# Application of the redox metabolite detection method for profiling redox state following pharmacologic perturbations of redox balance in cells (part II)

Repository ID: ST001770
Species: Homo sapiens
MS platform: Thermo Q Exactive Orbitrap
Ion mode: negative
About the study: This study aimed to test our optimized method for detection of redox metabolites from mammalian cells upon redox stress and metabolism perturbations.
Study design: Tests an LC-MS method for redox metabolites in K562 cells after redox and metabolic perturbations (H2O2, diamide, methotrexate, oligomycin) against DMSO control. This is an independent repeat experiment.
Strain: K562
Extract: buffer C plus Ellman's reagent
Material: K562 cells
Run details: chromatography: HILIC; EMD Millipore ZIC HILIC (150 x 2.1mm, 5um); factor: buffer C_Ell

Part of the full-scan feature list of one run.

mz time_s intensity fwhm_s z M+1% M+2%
121.030 735 7.0e5 7 - - -
339.993 735 6.6e5 22 - - -
154.015 735 5.0e5 15 - - -
216.015 735 2.4e5 17 - - -
504.947 735 1.7e5 15 1 37 -
124.017 735 1.4e5 15 - - -
112.988 735 1.3e5 9 - - -
601.933 735 1.3e5 17 - - -
537.935 735 1.3e5 14 - - -
216.919 735 1.2e5 26 - - -
678.989 735 1.0e5 17 - - -
198.004 735 9.2e4 13 - - -
252.468 735 9.0e4 11 - - -
241.217 735 8.1e4 11 - - -
821.977 735 7.4e4 15 - - -
205.035 735 7.4e4 15 - - -
463.005 735 7.2e4 9 - - -
365.037 735 6.8e4 12 - - -
260.475 735 6.8e4 12 - - -
339.011 735 6.2e4 11 - - -
122.025 735 6.1e4 100 - - -
480.920 735 5.9e4 9 - - -
124.040 735 5.7e4 33 - - -
216.981 737 1.0e6 13 1 7 4
251.470 737 5.6e5 18 2 28 -
402.012 737 3.8e5 16 1 12 -
191.011 737 2.1e5 17 - - -
406.993 737 8.8e4 10 1 9 -
338.968 737 5.9e4 18 - - -
503.945 739 3.3e5 16 - - -
604.071 740 5.5e5 13 1 21 6
94.993 740 1.4e5 68 - - -
207.015 740 1.2e5 17 - - -
197.973 740 1.0e5 11 - - -
301.532 740 9.4e4 11 - - -
521.958 740 6.5e4 11 - - -
91.022 742 7.6e5 9 - - -
369.000 742 5.1e5 21 - - -
503.961 742 1.4e5 15 - - -
163.025 742 9.0e4 17 - - -
